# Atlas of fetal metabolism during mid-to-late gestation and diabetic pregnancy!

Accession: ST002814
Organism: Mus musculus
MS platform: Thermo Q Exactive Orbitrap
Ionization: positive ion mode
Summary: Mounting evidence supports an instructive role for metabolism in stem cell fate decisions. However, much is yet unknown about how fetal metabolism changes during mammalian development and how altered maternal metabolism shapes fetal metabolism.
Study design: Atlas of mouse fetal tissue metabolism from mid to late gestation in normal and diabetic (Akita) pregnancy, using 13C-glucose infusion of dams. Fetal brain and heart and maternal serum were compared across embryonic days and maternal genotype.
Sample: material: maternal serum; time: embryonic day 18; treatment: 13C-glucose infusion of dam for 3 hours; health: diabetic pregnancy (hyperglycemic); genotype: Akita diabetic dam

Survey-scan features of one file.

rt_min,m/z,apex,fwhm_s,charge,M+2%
7.19,156.1292,3.6e5,16,-,-
7.19,343.1515,3.1e5,18,-,-
7.19,285.0818,3.0e5,21,-,-
7.19,208.0685,2.5e5,22,-,-
7.19,389.1339,2.4e5,18,1,-
7.19,245.0791,2.0e5,18,-,-
7.19,287.0885,1.9e5,18,1,-
7.19,207.0652,1.9e5,33,-,-
7.19,225.0456,1.8e5,22,-,-
7.19,383.1129,1.5e5,18,-,-
7.19,386.1239,1.1e5,15,-,-
7.19,384.1167,1.0e5,15,-,-
7.19,385.1206,1.0e5,15,-,-
7.19,156.0871,1.0e5,16,-,-
7.19,392.1641,9.3e4,33,-,-
7.19,220.0289,9.1e4,30,-,-
7.19,391.1404,8.5e4,12,-,-
7.19,221.0322,7.3e4,37,-,-
7.19,388.1306,6.4e4,15,-,-
7.19,392.1438,6.3e4,15,-,-
7.19,233.1486,5.9e4,12,-,-
7.19,400.1298,5.7e4,12,-,-
7.19,386.1441,5.6e4,43,-,-
7.19,387.1270,5.1e4,12,-,-
7.19,111.0552,4.1e4,12,-,-
7.25,86.0603,2.8e5,18,-,-
7.25,90.0322,2.5e5,21,-,-
7.25,286.0850,2.5e5,18,-,-
7.25,272.1236,2.3e5,15,-,-
7.25,114.0548,2.2e5,15,-,-
7.25,90.0772,1.9e5,18,-,-
7.25,279.1469,1.6e5,15,-,-
7.25,275.1336,1.0e5,15,-,-
7.25,461.1744,9.4e4,15,-,-
7.25,465.1884,9.3e4,15,-,-
7.25,93.0410,9.3e4,15,-,-
7.25,458.1647,9.2e4,12,-,-
7.25,467.1947,9.2e4,15,-,-
7.25,395.1542,8.8e4,18,-,-
7.25,459.1684,8.1e4,12,-,-
7.25,617.1754,7.9e4,33,-,-
7.25,222.0356,6.9e4,34,-,-
7.25,93.0744,6.7e4,15,-,-
7.25,301.1410,5.0e4,34,-,-
7.25,970.2488,4.5e4,12,-,-
7.25,335.0931,4.0e4,12,-,-
7.25,388.1503,3.7e4,12,-,-
7.30,132.1061,4.1e5,21,-,-
7.30,273.1270,3.9e5,15,-,-
7.30,271.1202,3.5e5,15,-,-
7.30,398.0310,2.7e5,21,-,-
7.30,314.1445,2.6e5,21,-,-
7.30,464.1849,1.8e5,15,-,-
7.30,274.1302,1.5e5,12,-,-
7.30,318.1576,9.2e4,12,-,-
7.30,233.1120,8.7e4,18,-,-
7.30,263.1224,8.1e4,18,-,-
7.30,164.0910,7.9e4,25,-,-
7.30,91.0521,7.2e4,15,-,-
7.30,328.1849,7.0e4,12,-,-
7.35,773.0735,3.9e5,15,-,-
7.35,523.0452,3.7e5,15,-,-
7.35,84.0443,3.7e5,12,-,-
7.35,90.0780,2.8e5,18,-,-
7.35,90.0459,2.7e5,18,-,-
7.35,152.0920,2.1e5,12,-,-
7.35,501.0631,1.6e5,15,-,-
7.35,343.1627,1.5e5,18,-,-
7.35,648.0590,1.5e5,12,-,-
7.35,970.3615,1.1e5,21,-,-
7.35,72.0555,1.1e5,15,-,-
7.35,775.0690,8.8e4,15,-,-
7.35,273.0170,8.6e4,21,-,-
7.35,127.0204,7.5e4,12,-,-
7.35,90.0435,5.5e4,18,-,-
7.40,149.0761,4.0e5,15,-,-
7.40,114.0660,3.9e5,21,-,-
7.40,590.1103,2.9e5,15,-,-
7.40,715.1244,2.4e5,12,-,-
7.40,376.0490,2.3e5,18,-,-
7.40,134.0624,2.1e5,12,-,-
7.40,626.0777,1.8e5,12,-,-
7.40,468.1066,1.5e5,15,-,-
7.40,87.0789,1.2e5,15,-,-
7.40,593.1195,9.3e4,21,-,-
7.40,90.0668,4.7e4,15,-,-
7.45,132.1184,4.0e5,12,-,-
7.45,108.0113,3.9e5,18,-,-
7.45,147.0860,3.7e5,27,-,-
7.45,217.1287,9.5e4,21,-,-
7.45,126.0589,8.8e4,18,-,-
7.45,102.0743,8.4e4,18,-,-
7.45,149.0705,8.2e4,18,-,-
7.45,970.1379,8.0e4,24,-,-
7.45,420.3170,7.2e4,144,-,-
7.50,147.0663,3.8e5,18,-,-
7.50,148.1262,3.7e5,15,-,-
7.50,150.0796,3.4e5,24,-,-
7.50,149.1301,3.1e5,21,-,-
7.50,522.1181,3.0e5,15,1,-
7.50,130.0330,2.9e5,18,-,-
7.50,189.1225,2.6e5,18,-,-
7.50,225.1223,1.9e5,18,-,-
7.50,647.1316,1.7e5,12,-,-
7.50,150.0653,1.6e5,18,-,-
7.50,148.1035,1.5e5,18,-,-
7.50,130.0697,1.4e5,12,-,-
7.50,148.0543,1.4e5,18,-,-
7.50,772.1444,9.7e4,12,-,-
7.50,126.0362,7.9e4,18,-,-
7.50,177.1226,7.8e4,24,-,-
7.50,130.0288,7.6e4,15,-,-
7.50,131.0361,6.7e4,15,-,-
7.50,167.0480,6.4e4,12,-,-
7.50,87.0555,5.9e4,24,-,-
7.50,523.2129,5.9e4,21,-,-
7.50,75.0311,4.9e4,12,-,-
7.55,296.1542,4.2e5,15,-,-
7.55,130.0653,3.2e5,15,-,-
7.55,130.0097,3.0e5,18,-,-
7.55,148.0853,2.9e5,18,-,-
7.55,171.0758,2.7e5,21,1,-
7.55,151.0866,2.0e5,21,-,-
7.55,272.0897,1.7e5,12,-,-
7.55,86.0513,1.6e5,18,-,-
7.55,544.0995,1.4e5,12,-,-
7.55,151.0826,1.3e5,18,-,-
7.55,258.0742,1.2e5,15,-,-
7.55,419.0848,1.2e5,12,-,-
7.55,543.1719,1.1e5,12,-,-
7.55,516.1899,7.8e4,18,-,-
7.55,762.2404,6.1e4,18,-,-
7.55,515.1865,5.8e4,18,-,-
7.55,517.1931,5.7e4,18,-,-
7.55,161.0917,5.6e4,12,-,-
7.55,207.1583,4.5e4,21,-,-
7.55,110.0270,4.1e4,24,-,-
7.60,148.1280,3.6e5,15,-,-
7.60,149.1318,3.0e5,15,-,-
7.60,149.0353,2.9e5,24,-,-
7.60,130.0896,2.5e5,18,-,-
7.60,130.0110,2.2e5,21,-,-
7.60,185.0316,2.1e5,15,-,-
7.60,297.1576,1.6e5,15,-,-
7.60,315.1259,1.5e5,12,-,-
7.60,150.1344,1.4e5,21,-,-
7.60,521.2065,1.1e5,21,-,-
7.60,130.0348,1.1e5,12,-,-
7.60,261.1432,9.1e4,15,-,-
7.60,152.0468,8.8e4,334,-,-
7.60,103.0777,8.6e4,18,-,-
7.60,163.1323,8.1e4,129,-,-
7.60,970.4732,7.9e4,21,-,-
7.60,131.0691,7.0e4,18,-,-
7.60,522.2103,6.2e4,18,-,-
7.60,389.1144,5.9e4,12,-,-
7.65,155.0419,4.1e5,12,-,-
7.65,146.0919,1.7e5,15,-,-
7.65,173.0913,1.1e5,18,-,-
7.65,268.1013,9.5e4,18,-,-
7.65,219.1736,5.4e4,273,-,-
7.70,363.1492,2.8e5,12,-,-
7.70,161.1276,1.7e5,15,-,-
7.70,163.0707,1.4e5,21,-,-
7.70,214.1370,1.3e5,18,-,-
7.70,307.1122,1.1e5,21,-,-
7.70,274.1213,6.6e4,21,-,-
7.70,345.0590,5.9e4,12,-,-
7.70,116.0341,5.8e4,15,-,-
7.75,219.0968,3.3e5,15,-,-
7.75,208.1172,1.8e5,21,-,-
7.75,220.1002,1.0e5,12,-,-
7.75,209.1205,8.6e4,12,-,-
7.80,189.0863,3.0e5,15,-,-
7.80,292.1129,2.6e5,12,-,-
7.80,547.1171,2.4e5,12,-,-
7.80,513.1130,2.0e5,12,-,-
7.80,514.1162,1.6e5,12,-,-
7.80,317.0832,1.3e5,12,-,-
7.80,222.1066,1.3e5,15,-,-
7.80,265.0225,1.1e5,12,-,-
7.80,143.1176,1.1e5,18,-,-
7.80,326.1069,7.9e4,12,-,-
7.80,235.0917,4.7e4,15,-,-
7.80,211.1273,4.3e4,12,-,-
7.85,308.0898,3.0e5,21,-,-
7.85,464.0805,1.6e5,12,-,-
7.85,291.0838,1.4e5,18,-,-
7.85,290.0799,1.3e5,21,-,-
7.85,192.0769,9.6e4,15,-,-
7.90,331.0698,3.6e5,12,-,-
7.90,376.0627,3.2e5,15,-,-
7.90,293.1616,2.9e5,24,-,-
7.90,331.5454,2.3e5,12,-,-
7.90,289.0777,2.0e5,21,-,-
7.90,328.0809,1.8e5,15,-,-
7.90,599.6121,1.8e5,18,3,-
7.90,166.0255,1.6e5,12,-,-
7.90,348.0693,1.6e5,12,-,-
7.90,393.0437,1.5e5,15,-,-
